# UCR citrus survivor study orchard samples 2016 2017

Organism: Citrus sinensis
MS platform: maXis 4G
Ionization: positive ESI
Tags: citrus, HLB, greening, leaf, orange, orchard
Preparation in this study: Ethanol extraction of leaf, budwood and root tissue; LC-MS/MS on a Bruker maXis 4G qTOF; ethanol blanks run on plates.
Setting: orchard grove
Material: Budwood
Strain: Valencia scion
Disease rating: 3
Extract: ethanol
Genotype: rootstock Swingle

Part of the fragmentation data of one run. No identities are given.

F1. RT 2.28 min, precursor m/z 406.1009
++++ (over 50%) | 406.1017
+++ (20 to 50%) | 377.0515
++ (5 to 20%) | 261.0509; 303.0811; 325.0722; 145.0549; 334.0854; 85.0271; 177.0582; 253.0668

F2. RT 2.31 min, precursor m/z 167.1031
++++ (over 50%) | 84.9594
+++ (20 to 50%) | 125.9845; 143.9956; 167.1019
++ (5 to 20%) | 162.0024; 150.0789; 133.9771; 82.0256; 120.9788; 156.9671

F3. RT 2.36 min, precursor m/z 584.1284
++++ (over 50%) | 584.1257; 455.0934; 313.0730; 437.0852; 405.0475
+++ (20 to 50%) | 387.0379; 417.0468; 209.0748
++ (5 to 20%) | 518.6204; 353.1077

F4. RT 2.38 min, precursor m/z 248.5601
++++ (over 50%) | 151.0374
+++ (20 to 50%) | 246.0564; 143.0019; 203.0152; 221.0338; 237.0510
++ (5 to 20%) | 179.0192; 161.0072; 238.1027; 204.0233

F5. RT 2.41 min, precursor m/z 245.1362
++++ (over 50%) | 245.1381
+++ (20 to 50%) | 85.0271; 189.0514
++ (5 to 20%) | 234.9446; 169.0831; 171.0186; 158.0465; 233.0775; 111.0454; 187.0922

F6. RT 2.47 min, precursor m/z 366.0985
++++ (over 50%) | 203.0678; 366.1015
+++ (20 to 50%) | 245.0794
++ (5 to 20%) | 287.0545; 204.0748; 187.0373; 175.0402; 176.0417
+ (up to 5%) | 207.0631; 187.1281

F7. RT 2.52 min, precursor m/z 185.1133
++++ (over 50%) | 185.1137
++ (5 to 20%) | 142.9872; 172.9667; 179.0452; 161.0318; 98.9695; 159.0249; 152.0562
+ (up to 5%) | 174.9733; 133.9780

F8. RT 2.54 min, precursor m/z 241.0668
++++ (over 50%) | 229.0349; 241.0647
+++ (20 to 50%) | 227.0231; 220.0309
++ (5 to 20%) | 121.0293; 181.0364; 228.0326; 220.1537; 191.0006; 153.0512

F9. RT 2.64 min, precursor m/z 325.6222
++++ (over 50%) | 273.0829; 282.0899; 294.1073
+++ (20 to 50%) | 190.0012; 193.0660; 314.1095; 97.9880; 192.0780; 201.0836; 247.0917

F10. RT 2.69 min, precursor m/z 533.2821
++++ (over 50%) | 533.2856
++ (5 to 20%) | 207.0648; 160.0744; 147.0430; 146.0638; 509.0939; 85.0300; 370.1222
+ (up to 5%) | 247.1414; 202.0154

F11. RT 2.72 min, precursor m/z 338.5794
++++ (over 50%) | 271.0547; 272.0652
+++ (20 to 50%) | 177.0511; 288.0725; 182.0667; 317.0617; 125.0846; 255.0127; 228.9817; 319.0706

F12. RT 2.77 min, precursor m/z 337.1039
++++ (over 50%) | 337.0994
++ (5 to 20%) | 229.0911; 294.9173; 163.0354; 318.9294; 312.9241; 271.0553; 284.0784; 253.0499; 308.3768

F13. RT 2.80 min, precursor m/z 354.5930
++++ (over 50%) | 334.0801; 343.0891; 303.0851; 325.0787
+++ (20 to 50%) | 153.0180; 304.0870; 177.0542; 305.0847; 261.0578
++ (5 to 20%) | 285.0714

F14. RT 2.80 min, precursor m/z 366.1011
++++ (over 50%) | 343.0852; 334.0803
+++ (20 to 50%) | 325.0769; 303.0843; 153.0162; 177.0526
++ (5 to 20%) | 219.0162; 237.0256; 304.0871; 344.0874

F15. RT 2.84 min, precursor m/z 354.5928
++++ (over 50%) | 343.0847
+++ (20 to 50%) | 325.0771; 303.0847; 153.0175; 334.0828
++ (5 to 20%) | 201.0520; 85.0270; 177.0555; 281.0262; 201.0112

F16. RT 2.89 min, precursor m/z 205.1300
++++ (over 50%) | 205.1287
++ (5 to 20%) | 178.1178
+ (up to 5%) | 100.1258; 127.9487; 194.0698; 180.0034; 97.9938; 166.9599; 175.0256; 147.0427

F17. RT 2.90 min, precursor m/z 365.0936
++++ (over 50%) | 301.0678
+++ (20 to 50%) | 333.0718; 343.0887; 302.0721; 237.0247; 303.0765; 286.0416
++ (5 to 20%) | 342.0739; 127.0348; 258.0546

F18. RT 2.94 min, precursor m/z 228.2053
++++ (over 50%) | 175.0379; 183.1489; 213.0520; 214.0541
+++ (20 to 50%) | 187.0383; 186.0641; 131.0514; 228.2074; 95.0828; 173.0280

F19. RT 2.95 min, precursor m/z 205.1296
++++ (over 50%) | 205.1283
++ (5 to 20%) | 178.1225; 175.0429; 184.9659
+ (up to 5%) | 156.9718; 193.0432; 105.0335; 178.0367; 127.0303; 119.0421

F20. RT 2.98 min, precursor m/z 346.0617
++++ (over 50%) | 332.0502; 346.0637
+++ (20 to 50%) | 331.0501; 333.0744; 324.0696; 145.0488; 246.1339; 229.0359; 279.0324; 81.0318

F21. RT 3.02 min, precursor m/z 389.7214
++++ (over 50%) | 389.7196
++ (5 to 20%) | 375.7272; 376.2230; 340.2051; 225.1130; 139.1138; 244.1076; 195.1097; 207.0590; 170.0556

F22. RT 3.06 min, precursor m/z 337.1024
++++ (over 50%) | 337.1046
++ (5 to 20%) | 177.0576; 133.0839; 294.9124; 219.9924; 306.0767; 306.8998; 333.9202; 196.0883; 209.0492

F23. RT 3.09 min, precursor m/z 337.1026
++++ (over 50%) | 337.1028
+++ (20 to 50%) | 294.9158
++ (5 to 20%) | 312.9204; 282.0562; 175.0605; 245.1090; 145.0295; 184.1038; 292.8943; 326.0376

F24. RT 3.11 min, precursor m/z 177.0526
++++ (over 50%) | 177.0511
+++ (20 to 50%) | 145.0259
++ (5 to 20%) | 168.1112; 167.0343; 155.0299; 162.9984; 157.0160; 135.9462; 141.0085; 125.0036

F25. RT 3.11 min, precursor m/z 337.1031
++++ (over 50%) | 337.0998
++ (5 to 20%) | 177.0547; 207.0635; 327.1445; 290.9866; 309.1166; 235.0776; 312.9208; 96.0861; 163.0395

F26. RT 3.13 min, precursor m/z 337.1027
++++ (over 50%) | 337.1028
++ (5 to 20%) | 211.0789; 191.1417; 264.0895; 249.0569; 283.9361; 299.8963; 234.0645; 290.1430; 313.9227

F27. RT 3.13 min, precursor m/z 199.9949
++++ (over 50%) | 199.9927; 176.9742
+++ (20 to 50%) | 194.9901; 176.0132
++ (5 to 20%) | 168.9610; 169.0276; 174.9862; 158.9697
+ (up to 5%) | 195.9840

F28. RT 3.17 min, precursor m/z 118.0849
++++ (over 50%) | 118.0852
++ (5 to 20%) | 89.0402; 114.0148; 97.0068

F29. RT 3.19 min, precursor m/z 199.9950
++++ (over 50%) | 199.9929
+++ (20 to 50%) | 176.9756; 194.9898; 176.0102; 175.9700
++ (5 to 20%) | 116.9770; 197.0430; 131.0034; 134.9403; 174.9684

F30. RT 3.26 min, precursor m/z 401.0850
++++ (over 50%) | 105.0316
+++ (20 to 50%) | 167.0649; 401.0825
++ (5 to 20%) | 331.0292; 351.1048; 105.0102; 279.0474; 388.9907; 338.7533; 377.0918

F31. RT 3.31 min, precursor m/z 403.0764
++++ (over 50%) | 317.0641; 403.0779
+++ (20 to 50%) | 372.0786; 352.0621; 279.0409
++ (5 to 20%) | 318.0676; 361.0657; 201.0020; 331.0529; 385.1013

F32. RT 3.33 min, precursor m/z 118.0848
++++ (over 50%) | 118.0833
++ (5 to 20%) | 76.9355

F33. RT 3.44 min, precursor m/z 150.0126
++++ (over 50%) | 150.0124
+++ (20 to 50%) | 134.0546
++ (5 to 20%) | 93.0695; 116.9261; 122.0193; 135.9492

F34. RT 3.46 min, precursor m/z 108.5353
++++ (over 50%) | 98.5111
++ (5 to 20%) | 96.0068; 97.5116; 86.0010; 89.4624
+ (up to 5%) | 97.8174

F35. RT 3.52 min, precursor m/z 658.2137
++++ (over 50%) | 635.1993; 485.1813
+++ (20 to 50%) | 467.1732; 589.1953; 636.2054
++ (5 to 20%) | 468.1686; 486.1816; 415.1385; 607.2024; 389.1578

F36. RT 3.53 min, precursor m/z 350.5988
++++ (over 50%) | 315.0798
+++ (20 to 50%) | 325.1001; 281.0622; 265.0855; 324.0858
++ (5 to 20%) | 142.9988; 293.0797; 272.0594; 326.1057; 201.0518

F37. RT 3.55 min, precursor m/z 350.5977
++++ (over 50%) | 315.0812
+++ (20 to 50%) | 316.0809; 307.0909; 315.0386; 207.0648; 262.0609
++ (5 to 20%) | 281.0723; 321.0840; 263.0523; 277.0859

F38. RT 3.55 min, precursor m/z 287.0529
++++ (over 50%) | 287.0532
++ (5 to 20%) | 265.1154; 140.9838; 275.0723; 177.0556; 206.0610; 226.8855; 241.0415; 208.9641
+ (up to 5%) | 252.9580

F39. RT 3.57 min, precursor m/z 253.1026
++++ (over 50%) | 253.1040; 123.0419
+++ (20 to 50%) | 137.0575
++ (5 to 20%) | 234.9421; 174.9831; 184.1548; 196.0371; 181.0330; 179.0650; 211.0890

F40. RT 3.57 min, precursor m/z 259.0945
++++ (over 50%) | 259.0933
++ (5 to 20%) | 229.0430; 189.0560; 234.9411; 252.9615; 217.0431; 212.9157; 205.0491; 243.0683
+ (up to 5%) | 201.0554

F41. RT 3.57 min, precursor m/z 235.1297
++++ (over 50%) | 235.1270
++ (5 to 20%) | 160.0549; 211.9806; 99.9843; 151.9520; 159.0028; 136.0024; 149.0253; 168.9710; 212.9706

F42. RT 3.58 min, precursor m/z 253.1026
++++ (over 50%) | 253.1016
+++ (20 to 50%) | 123.0398; 137.0541; 179.0695
++ (5 to 20%) | 94.0365; 180.0706; 232.9241; 234.9333; 193.9416; 135.0771

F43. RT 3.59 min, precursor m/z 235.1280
++++ (over 50%) | 235.1297
++ (5 to 20%) | 210.9593; 179.0417; 179.1094; 187.9807; 199.0310; 135.0879; 81.0709; 229.9889; 216.9408

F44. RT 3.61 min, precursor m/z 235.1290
++++ (over 50%) | 235.1281
++ (5 to 20%) | 159.1175; 99.9896; 105.0346; 173.0964; 202.9540; 212.9154; 149.9262; 120.9820; 177.0541

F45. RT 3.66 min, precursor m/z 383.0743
++++ (over 50%) | 105.0317
+++ (20 to 50%) | 383.0742
+ (up to 5%) | 244.9911; 294.8999; 304.8873; 367.1280; 137.0595; 163.1051; 251.0191; 348.9844

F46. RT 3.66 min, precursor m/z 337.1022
++++ (over 50%) | 337.1035
++ (5 to 20%) | 241.0383; 318.9966; 290.0571; 304.0527; 214.1645; 306.1001; 323.0208; 281.3089; 291.3110

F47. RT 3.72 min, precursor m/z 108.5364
++++ (over 50%) | 96.0091; 84.0151
+++ (20 to 50%) | 87.0036; 95.9877

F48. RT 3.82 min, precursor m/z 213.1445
++++ (over 50%) | 213.1456
++ (5 to 20%) | 84.9582; 143.9944; 161.0556; 198.1190; 162.0063; 125.9846; 193.9472; 198.0898; 153.0204

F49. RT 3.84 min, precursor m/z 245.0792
++++ (over 50%) | 245.0771; 203.0687
++ (5 to 20%) | 212.0442; 227.0770; 189.0494; 204.0721
+ (up to 5%) | 188.0478; 215.0367; 239.9315; 234.0329

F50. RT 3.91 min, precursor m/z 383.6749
++++ (over 50%) | 383.6750
++ (5 to 20%) | 374.6683
+ (up to 5%) | 375.1733; 368.6675; 369.1741; 361.6728; 375.6703; 369.6735; 360.6735; 376.6770

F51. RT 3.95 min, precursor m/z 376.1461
++++ (over 50%) | 376.1469
++ (5 to 20%) | 130.0631
+ (up to 5%) | 170.0584; 131.0616; 295.1198; 228.0603; 193.1149; 289.0842; 314.0964; 246.0792

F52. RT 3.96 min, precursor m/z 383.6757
++++ (over 50%) | 383.6763
++ (5 to 20%) | 251.1159; 369.1722; 323.0922; 333.1528; 374.6557; 130.0656; 325.1202; 307.1710; 362.1288

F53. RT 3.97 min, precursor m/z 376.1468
++++ (over 50%) | 376.1458
+++ (20 to 50%) | 130.0637
+ (up to 5%) | 339.1171; 339.1364; 317.9039; 207.1439; 268.1017; 261.0499; 197.0244; 357.9688

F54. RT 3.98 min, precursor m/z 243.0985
++++ (over 50%) | 243.0992
+++ (20 to 50%) | 189.0552
++ (5 to 20%) | 240.0838; 185.0567; 219.0651; 214.0659; 173.0539; 193.9328; 198.8800; 139.0751

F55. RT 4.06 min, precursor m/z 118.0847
++++ (over 50%) | 118.0855
++ (5 to 20%) | 115.5027

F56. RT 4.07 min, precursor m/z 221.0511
++++ (over 50%) | 207.0361; 198.0346
+++ (20 to 50%) | 180.0276; 198.9532; 176.0418; 201.0037; 201.0389; 210.0405; 200.0302; 189.0291

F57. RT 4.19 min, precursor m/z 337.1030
++++ (over 50%) | 337.1032
++ (5 to 20%) | 312.9265; 243.0950; 329.9070; 294.9089; 308.9080; 295.9219; 152.0624; 282.0980; 83.0105

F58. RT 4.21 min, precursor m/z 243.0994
++++ (over 50%) | 243.0962; 215.0732; 189.0492
+++ (20 to 50%) | 221.0296; 129.0596; 173.0564; 185.0125; 139.0116; 227.0599; 219.9803

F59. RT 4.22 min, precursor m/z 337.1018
++++ (over 50%) | 337.1006
++ (5 to 20%) | 312.9284; 282.0947; 164.0621; 135.0791; 305.0835; 315.1019; 95.0833; 315.8997; 123.1143

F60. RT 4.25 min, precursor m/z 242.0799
++++ (over 50%) | 242.0783
++ (5 to 20%) | 227.0541; 200.0639; 203.0227; 228.0659
+ (up to 5%) | 159.0453; 219.9935; 175.0321; 204.0307; 193.0030

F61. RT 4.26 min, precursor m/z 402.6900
++++ (over 50%) | 402.6884
++ (5 to 20%) | 130.0634; 339.1714; 131.0694
+ (up to 5%) | 326.6576; 379.0672; 240.1354; 340.6830; 274.1289; 398.1684

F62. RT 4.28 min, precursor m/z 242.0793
++++ (over 50%) | 242.0779
+++ (20 to 50%) | 226.1786
++ (5 to 20%) | 215.0780; 227.0571; 203.0263; 233.9328; 201.9484; 131.0440; 204.0314; 169.0569

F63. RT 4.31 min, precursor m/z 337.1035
++++ (over 50%) | 337.0992
+++ (20 to 50%) | 282.0942
++ (5 to 20%) | 294.9185; 312.9355; 207.0831; 157.0989; 294.1005; 307.1436; 320.9419; 321.0663

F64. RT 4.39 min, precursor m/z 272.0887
++++ (over 50%) | 272.0904; 257.0645
++ (5 to 20%) | 214.0467; 267.0018; 256.1259; 209.9485; 235.0924; 230.9278; 189.9612; 199.0566

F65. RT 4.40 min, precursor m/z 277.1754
++++ (over 50%) | 277.1752
++ (5 to 20%) | 234.9493; 252.9618; 180.9483; 248.7197
+ (up to 5%) | 254.9381; 228.9654; 271.9534; 235.9481; 198.9525

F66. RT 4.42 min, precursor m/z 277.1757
++++ (over 50%) | 277.1753
++ (5 to 20%) | 234.9499; 252.9584
+ (up to 5%) | 253.0103; 248.0070; 162.1356; 229.9686; 216.9372; 231.9450; 255.9679

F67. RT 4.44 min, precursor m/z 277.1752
++++ (over 50%) | 277.1742; 234.9493
+++ (20 to 50%) | 229.9936
++ (5 to 20%) | 218.9499; 248.0131; 233.0227; 252.9622; 253.0059; 248.9307; 216.9655

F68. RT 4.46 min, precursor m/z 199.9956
++++ (over 50%) | 199.9960
+++ (20 to 50%) | 176.9799; 176.0090; 158.0000
++ (5 to 20%) | 106.9879; 175.9700; 182.0121; 154.9591; 177.0486; 167.9933

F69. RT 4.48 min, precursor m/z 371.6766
++++ (over 50%) | 371.6732
++ (5 to 20%) | 349.6593; 362.6685; 340.6530; 354.8819; 299.1343; 350.1639; 335.6716
+ (up to 5%) | 341.1595; 177.0574

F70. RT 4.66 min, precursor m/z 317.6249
++++ (over 50%) | 243.0984; 283.0964; 229.0959
+++ (20 to 50%) | 252.0975; 238.1092; 208.0942; 234.0908; 215.0901; 261.1028; 273.0950

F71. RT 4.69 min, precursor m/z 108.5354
++++ (over 50%) | 98.5103
++ (5 to 20%) | 96.0106; 97.5143; 98.0355; 87.0006

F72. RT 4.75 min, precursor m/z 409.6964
++++ (over 50%) | 409.6977
++ (5 to 20%) | 388.8927; 130.0608; 370.8823; 389.8870
+ (up to 5%) | 406.9074; 298.1017; 291.1398; 161.0549; 359.0063

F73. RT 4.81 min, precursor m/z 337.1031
++++ (over 50%) | 282.0927; 294.1020
+++ (20 to 50%) | 337.1023
++ (5 to 20%) | 283.0968; 260.0959; 268.1001; 291.1013; 269.1109; 292.1175; 305.1157

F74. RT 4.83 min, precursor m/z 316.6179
++++ (over 50%) | 282.0913
++ (5 to 20%) | 294.1066; 291.0993; 273.0888; 315.0909; 149.0570; 251.0936; 268.0947; 224.0793
+ (up to 5%) | 197.0969

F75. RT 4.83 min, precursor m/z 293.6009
++++ (over 50%) | 282.0917
+++ (20 to 50%) | 268.0983; 175.1253
++ (5 to 20%) | 252.0529; 291.1062; 231.1799; 147.0825; 179.0502; 252.1451; 207.0878

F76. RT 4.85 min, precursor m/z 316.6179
++++ (over 50%) | 282.0930
++ (5 to 20%) | 294.1023; 273.0934; 149.0551; 291.1034; 285.0946
+ (up to 5%) | 189.0702; 216.0848; 284.0912; 283.0940

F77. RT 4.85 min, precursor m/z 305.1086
++++ (over 50%) | 282.0957
+++ (20 to 50%) | 187.0685; 301.0898; 273.0878; 284.0946; 237.0785
++ (5 to 20%) | 220.0879; 207.0379; 281.2924; 95.0406

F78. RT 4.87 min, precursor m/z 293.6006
++++ (over 50%) | 282.0946
++ (5 to 20%) | 83.0122; 95.0125; 273.3056; 122.0684; 269.1170; 275.1235; 81.0197; 165.0652; 175.0441

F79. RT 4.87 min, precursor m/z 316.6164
++++ (over 50%) | 282.0938
+++ (20 to 50%) | 149.0587; 294.1016
++ (5 to 20%) | 95.0115; 251.0992; 285.0874; 207.0865; 229.0965; 259.0906; 283.0895

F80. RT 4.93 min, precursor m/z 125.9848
++++ (over 50%) | 84.9583
++ (5 to 20%) | 102.9688; 120.9792; 86.9554

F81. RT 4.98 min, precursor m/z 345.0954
++++ (over 50%) | 345.0917
+++ (20 to 50%) | 330.0771
++ (5 to 20%) | 314.0698; 271.0659; 284.0595; 116.9801; 215.1808; 223.0220; 241.0464; 267.1267

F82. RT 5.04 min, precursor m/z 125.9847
++++ (over 50%) | 84.9581
++ (5 to 20%) | 85.9450; 104.9512; 120.9771

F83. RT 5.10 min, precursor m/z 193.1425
++++ (over 50%) | 83.0716
+++ (20 to 50%) | 84.0802; 135.0451
++ (5 to 20%) | 152.0341; 177.9498; 97.9900; 187.0663; 170.0439; 179.9429; 117.9961

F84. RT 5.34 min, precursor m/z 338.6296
++++ (over 50%) | 337.1049; 98.9736; 234.0914; 243.0923
+++ (20 to 50%) | 116.9851; 176.0211; 81.0324; 252.0992; 282.1253; 134.9941

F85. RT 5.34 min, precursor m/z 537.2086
++++ (over 50%) | 537.2025
++ (5 to 20%) | 428.8400; 261.1045; 404.4983; 252.8103; 429.8341; 307.1591; 345.8026; 449.7750; 433.1774

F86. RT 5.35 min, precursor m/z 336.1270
++++ (over 50%) | 243.1076; 216.1137; 286.1416; 176.0190; 116.9840; 209.1734; 129.0695; 300.8952; 322.0279; 330.9405

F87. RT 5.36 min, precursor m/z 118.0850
++++ (over 50%) | 118.0850
+ (up to 5%) | 90.9481

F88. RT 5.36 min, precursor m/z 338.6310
++++ (over 50%) | 337.1039
++ (5 to 20%) | 98.9742; 200.0725; 290.8977; 134.9917; 251.0971; 243.0998; 264.1091; 272.1087; 252.1004

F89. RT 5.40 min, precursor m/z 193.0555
++++ (over 50%) | 170.0403
+++ (20 to 50%) | 155.0810; 179.0464; 179.0146; 152.0595
++ (5 to 20%) | 158.0422; 146.0250; 184.0555; 191.0479; 182.0502

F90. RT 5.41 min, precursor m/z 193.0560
++++ (over 50%) | 170.0384; 193.0563; 161.0346; 179.0446
+++ (20 to 50%) | 142.9783; 171.0515; 109.1010; 188.9779
++ (5 to 20%) | 184.0553; 131.0517

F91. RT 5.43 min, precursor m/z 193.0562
++++ (over 50%) | 170.0410; 161.0375
+++ (20 to 50%) | 135.0442; 179.0443; 167.1399; 152.0270; 182.0392; 116.9975; 159.0227
++ (5 to 20%) | 155.0826

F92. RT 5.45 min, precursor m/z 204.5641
++++ (over 50%) | 192.0426; 161.0315
+++ (20 to 50%) | 182.9736; 160.0170; 187.0340; 161.2117; 182.0529; 193.0556; 192.0194; 140.0022

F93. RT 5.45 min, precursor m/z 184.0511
++++ (over 50%) | 170.0408
+++ (20 to 50%) | 179.0462; 161.0358; 173.0429
++ (5 to 20%) | 155.0851; 152.0284; 182.0467; 146.0462; 154.0757; 138.0195

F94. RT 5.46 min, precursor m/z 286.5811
++++ (over 50%) | 275.0747; 266.0673
++ (5 to 20%) | 257.0548; 229.0868; 278.0844; 273.0762; 248.0647; 285.0383; 185.0605; 284.0781

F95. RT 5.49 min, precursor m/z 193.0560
++++ (over 50%) | 193.0549; 161.0347; 170.0411
+++ (20 to 50%) | 152.0293
++ (5 to 20%) | 120.0217; 117.9991; 184.0606; 170.9056; 173.0455; 179.0415

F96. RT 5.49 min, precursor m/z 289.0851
++++ (over 50%) | 275.0732; 266.0686
+++ (20 to 50%) | 257.0630
++ (5 to 20%) | 229.0847; 251.0666; 211.0740; 287.0851; 175.0398; 285.0381; 267.0667

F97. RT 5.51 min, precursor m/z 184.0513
++++ (over 50%) | 170.0403; 161.0337
+++ (20 to 50%) | 159.9671; 179.0459; 142.9809; 152.0308; 133.9766
++ (5 to 20%) | 182.0490; 94.0735; 141.9635

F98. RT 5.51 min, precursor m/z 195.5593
++++ (over 50%) | 170.0405; 193.0567; 161.0357
+++ (20 to 50%) | 179.0441
++ (5 to 20%) | 152.0313; 183.0804; 182.0469; 174.9805; 155.0830; 156.0876

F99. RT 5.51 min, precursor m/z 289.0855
++++ (over 50%) | 275.0738; 266.0680
+++ (20 to 50%) | 251.0679; 229.0814; 287.0810
++ (5 to 20%) | 276.0847; 267.0615; 175.0347; 257.0622; 213.0074

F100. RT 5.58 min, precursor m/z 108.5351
++++ (over 50%) | 87.0006
+++ (20 to 50%) | 96.0084; 97.9891; 77.9989; 101.0450; 105.0145

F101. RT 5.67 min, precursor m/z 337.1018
++++ (over 50%) | 337.1038
+++ (20 to 50%) | 294.9207
++ (5 to 20%) | 314.9149; 312.9165; 253.2144; 330.9280; 209.0889; 229.0856; 269.9163; 304.1392

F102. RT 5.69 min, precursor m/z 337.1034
++++ (over 50%) | 337.1004
++ (5 to 20%) | 294.9209; 152.1069; 308.9072; 249.0015; 314.9199; 215.0719; 259.9012; 154.0756; 267.9043

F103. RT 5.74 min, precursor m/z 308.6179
++++ (over 50%) | 243.0919; 234.0887; 252.0956
+++ (20 to 50%) | 265.0828; 229.0921; 255.1035
++ (5 to 20%) | 171.9875; 262.0563; 263.0622; 188.0554

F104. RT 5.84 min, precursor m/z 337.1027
++++ (over 50%) | 337.1006
++ (5 to 20%) | 294.9259; 296.9694; 298.0065; 258.9013; 113.0943; 295.8911; 306.9070; 313.9316; 276.0757

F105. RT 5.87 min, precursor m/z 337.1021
++++ (over 50%) | 337.0992
+++ (20 to 50%) | 294.9063
++ (5 to 20%) | 312.9250; 288.9176; 252.1225; 297.8996; 326.9189; 157.0009; 249.9230; 312.8851

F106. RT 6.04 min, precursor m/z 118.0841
++++ (over 50%) | 118.0841
++ (5 to 20%) | 115.0032

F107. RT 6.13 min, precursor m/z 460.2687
++++ (over 50%) | 119.0848; 415.2059; 460.2675
+++ (20 to 50%) | 135.0793
++ (5 to 20%) | 417.2073; 129.0534; 259.1032; 111.0442; 352.8682; 366.8805

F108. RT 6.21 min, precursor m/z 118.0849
++++ (over 50%) | 118.0852
++ (5 to 20%) | 88.0214; 78.9860

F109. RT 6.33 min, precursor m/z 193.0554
++++ (over 50%) | 193.0551; 178.0584
+++ (20 to 50%) | 170.0444; 169.0630; 128.0184; 169.9667; 170.0711; 167.0622; 135.0443; 150.0212

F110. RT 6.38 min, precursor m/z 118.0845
++++ (over 50%) | 118.0843
++ (5 to 20%) | 96.5123; 96.5307

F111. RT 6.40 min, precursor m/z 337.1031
++++ (over 50%) | 337.1016
++ (5 to 20%) | 312.9228; 292.0462; 308.9215; 310.8924; 177.0319; 311.8903; 313.8824; 294.9139; 165.0131

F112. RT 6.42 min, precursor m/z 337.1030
++++ (over 50%) | 337.1007
++ (5 to 20%) | 85.0596; 322.6770; 276.9046; 209.1209; 232.9190; 296.9153; 300.9117; 317.1773; 213.0438

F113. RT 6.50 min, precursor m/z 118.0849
++++ (over 50%) | 118.0844
++ (5 to 20%) | 98.0154
+ (up to 5%) | 115.9660

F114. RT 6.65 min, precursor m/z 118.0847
++++ (over 50%) | 118.0850
++ (5 to 20%) | 118.1237; 117.0486; 117.9581; 117.0659; 116.9727

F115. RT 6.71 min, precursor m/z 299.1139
++++ (over 50%) | 299.1149
+++ (20 to 50%) | 266.9503
++ (5 to 20%) | 250.9443; 203.0221; 119.0037; 291.0181; 164.0548; 270.0897; 163.0348; 173.0535

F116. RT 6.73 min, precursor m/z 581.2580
++++ (over 50%) | 581.2583
++ (5 to 20%) | 579.2559; 363.2973; 466.8480; 227.1255; 476.8619; 461.9706; 183.0797; 207.0257; 368.8719

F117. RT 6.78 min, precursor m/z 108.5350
++++ (over 50%) | 87.0022; 96.0084
+++ (20 to 50%) | 98.0133; 76.9977; 86.0081; 79.0042
++ (5 to 20%) | 95.9920

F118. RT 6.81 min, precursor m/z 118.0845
++++ (over 50%) | 118.0835
++ (5 to 20%) | 118.1219; 117.9811; 118.0615
+ (up to 5%) | 116.9671
